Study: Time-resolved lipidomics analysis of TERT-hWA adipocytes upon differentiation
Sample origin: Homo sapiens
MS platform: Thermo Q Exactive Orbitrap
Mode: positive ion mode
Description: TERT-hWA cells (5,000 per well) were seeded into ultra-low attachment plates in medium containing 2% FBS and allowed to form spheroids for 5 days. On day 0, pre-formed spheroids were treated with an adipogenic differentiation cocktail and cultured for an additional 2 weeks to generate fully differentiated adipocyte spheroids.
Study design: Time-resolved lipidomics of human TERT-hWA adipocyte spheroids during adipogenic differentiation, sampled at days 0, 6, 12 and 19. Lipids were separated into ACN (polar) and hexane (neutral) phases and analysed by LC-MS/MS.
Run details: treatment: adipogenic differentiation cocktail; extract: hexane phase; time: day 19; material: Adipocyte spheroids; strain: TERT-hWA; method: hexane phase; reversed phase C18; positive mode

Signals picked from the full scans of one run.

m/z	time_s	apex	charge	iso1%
311.1468	819	3.7e4	-	-
299.1468	822	5.2e4	-	-
280.2121	822	4.2e4	-	-
359.8591	822	3.9e4	-	-
381.3411	822	3.4e4	-	-
394.3017	825	6.1e4	-	-
711.5527	828	1.6e5	1	49
730.5991	828	1.2e5	-	-
704.5812	828	1.0e5	-	-
346.0096	828	5.2e4	-	-
289.1412	828	3.6e4	-	-
706.5989	830	2.3e5	1	56
429.3189	830	4.9e4	-	-
409.3315	830	4.6e4	-	-
786.5732	833	1.4e5	1	76
764.6760	833	5.9e4	-	-
281.1651	833	5.2e4	-	-
734.6289	833	5.2e4	-	-
738.6262	833	4.5e4	-	-
276.2171	833	4.4e4	-	-
637.5405	836	2.5e5	-	-
1049.7995	836	2.1e5	1	64
808.7026	836	2.1e5	1	47
549.4719	836	1.8e5	-	-
724.6091	836	1.4e5	-	-
793.6141	836	1.4e5	1	48
770.6479	836	1.3e5	-	-
744.4986	836	1.0e5	-	-
931.4710	836	8.2e4	-	-
806.6861	836	7.6e4	-	-
393.2876	836	6.1e4	-	-
797.6274	836	5.2e4	-	-
377.3266	836	5.1e4	-	-
304.3001	836	5.0e4	-	-
659.5799	838	2.9e5	-	-
771.6107	838	2.4e5	1	66
795.4976	838	2.1e5	1	50
717.4826	838	2.0e5	1	55
682.6586	838	1.9e5	-	-
760.8229	838	1.8e5	-	-
659.4757	838	1.5e5	-	-
863.4864	838	1.2e5	-	-
659.5959	838	9.9e4	-	-
785.4667	838	9.4e4	-	-
794.6874	838	7.2e4	-	-
853.4545	838	7.0e4	-	-
560.4231	838	6.4e4	-	-
499.9049	838	6.4e4	-	-
263.0817	838	6.2e4	-	-
792.6726	838	6.0e4	-	-
974.8124	838	6.0e4	-	-
288.1806	838	6.0e4	-	-
736.5425	838	5.6e4	-	-
316.2119	838	4.7e4	-	-
269.1747	838	4.4e4	-	-
355.2829	841	1.6e5	-	-
642.5688	841	1.4e5	-	-
523.4737	841	6.5e4	-	-
672.5265	841	4.9e4	-	-
837.6591	841	4.7e4	-	-
740.6383	844	2.1e5	1	61
745.5938	844	1.8e5	1	55
832.7025	844	5.9e4	-	-
299.2582	844	5.0e4	-	-
906.8265	844	4.8e4	-	-
400.9032	844	4.6e4	-	-
251.1276	846	5.2e4	-	-
417.3774	846	4.8e4	-	-
694.5975	849	1.3e5	1	58
276.1193	849	5.3e4	-	-
860.2724	852	1.2e5	1	80
732.6129	852	1.0e5	-	-
699.5535	852	6.9e4	-	-
465.3777	852	5.4e4	-	-
562.5208	852	4.9e4	-	-
478.1786	852	4.8e4	-	-
400.2334	852	3.8e4	-	-
780.5938	854	1.3e5	1	64
701.4100	854	1.3e5	1	41
272.2224	854	4.9e4	-	-
380.2798	854	4.8e4	-	-
356.3890	854	4.7e4	-	-
685.4362	857	2.3e5	-	-
317.1152	857	1.7e5	-	-
746.5416	857	1.4e5	-	-
751.4975	857	1.1e5	-	-
785.5484	857	9.6e4	-	-
808.6223	857	9.6e4	-	-
631.4921	857	4.7e4	-	-
301.1618	857	4.5e4	-	-
554.4634	860	1.0e5	-	-
462.1471	863	6.0e4	-	-
251.1639	863	4.6e4	-	-
311.1471	863	3.9e4	-	-
807.5613	865	2.1e5	1	55
802.6061	865	2.1e5	1	49
578.5424	865	6.0e4	-	-
394.3015	865	5.6e4	-	-
289.1415	865	3.8e4	-	-
378.3583	865	3.7e4	-	-
689.5124	868	1.8e5	1	42
442.3031	868	5.2e4	-	-
399.1784	868	4.2e4	-	-
332.9994	868	3.9e4	-	-
295.2120	868	3.8e4	-	-
285.2427	868	3.6e4	-	-
348.9904	871	6.0e4	-	-
349.0605	871	5.3e4	-	-
806.6095	873	2.6e5	1	59
783.5331	873	2.0e5	1	62
799.5073	873	1.3e5	1	62
892.2084	873	7.0e4	-	-
643.5712	873	5.2e4	-	-
305.2525	873	4.8e4	-	-
252.2173	873	4.5e4	-	-
334.8374	873	3.5e4	-	-
857.6639	876	2.6e5	1	58
553.4602	876	2.5e5	-	-
265.1802	876	4.0e4	-	-
422.2905	876	3.8e4	-	-
391.1076	879	4.5e4	-	-
434.7807	879	4.4e4	-	-
271.0331	881	6.5e4	-	-
455.3140	881	4.0e4	-	-
288.2172	881	3.9e4	-	-
964.7854	881	3.8e4	-	-
351.0996	884	1.7e5	-	-
831.6483	884	9.6e4	1	53
536.8033	884	5.6e4	-	-
284.9935	884	4.4e4	-	-
283.1512	884	4.3e4	-	-
332.3314	884	3.6e4	-	-
800.3058	887	6.4e4	-	-
538.8001	887	4.9e4	-	-
606.7876	887	4.6e4	-	-
335.1749	887	4.4e4	-	-
563.8220	887	4.0e4	-	-
855.6476	889	8.0e4	-	-
732.6144	889	5.4e4	-	-
359.2543	889	4.7e4	-	-
672.7785	889	4.3e4	-	-
674.7756	889	4.0e4	-	-
269.0746	889	4.0e4	-	-
299.2583	889	3.8e4	-	-
285.1313	889	3.5e4	-	-
694.7189	892	1.0e5	1	48
256.8507	892	6.1e4	-	-
787.6429	892	5.7e4	-	-
782.6873	892	5.2e4	-	-
865.6898	895	1.7e5	1	59
450.3583	895	4.5e4	-	-
755.5619	897	1.8e5	1	59
813.6589	897	1.7e5	-	-
860.7340	897	1.5e5	1	63
619.5282	897	1.4e5	-	-
436.8711	897	4.7e4	-	-
276.2172	897	4.2e4	-	-
762.6608	900	2.3e5	1	47
808.7037	900	1.8e5	1	62
614.5727	900	9.1e4	-	-
456.2304	900	4.3e4	-	-
266.1965	900	4.1e4	-	-
713.6382	903	2.4e5	-	-
753.6783	903	1.9e5	-	-
549.4878	903	1.7e5	-	-
411.3469	903	1.3e5	-	-
682.5201	903	1.1e5	-	-
745.5134	903	9.3e4	-	-
626.8452	903	8.7e4	-	-
768.7008	903	8.6e4	-	-
891.5173	903	7.8e4	-	-
1079.8379	903	5.2e4	-	-
762.8199	903	5.2e4	-	-
402.3581	903	4.5e4	-	-
317.3049	903	4.4e4	-	-
313.2354	905	4.9e4	-	-
615.4866	905	4.4e4	-	-
368.8717	908	3.8e4	-	-
934.2918	911	1.7e5	1	81
850.7486	911	4.7e4	-	-
665.5717	913	9.6e4	-	-
765.6030	913	7.7e4	-	-
310.9131	913	5.5e4	-	-
965.7045	913	5.3e4	-	-
289.1412	913	5.0e4	-	-
400.9031	913	4.1e4	-	-
409.3311	916	3.0e5	1	28
755.5383	916	2.9e5	1	52
760.6455	916	2.0e5	1	53
1077.8314	916	1.8e5	1	74
816.6767	916	1.6e5	1	40
821.6468	916	1.3e5	1	42
823.5274	916	9.2e4	-	-
798.6827	916	7.2e4	-	-
290.2845	916	6.0e4	-	-
271.2269	916	5.5e4	-	-
393.2881	916	5.2e4	-	-
811.7225	919	1.8e5	1	34
446.8882	919	7.1e4	-	-
752.7908	919	6.5e4	-	-
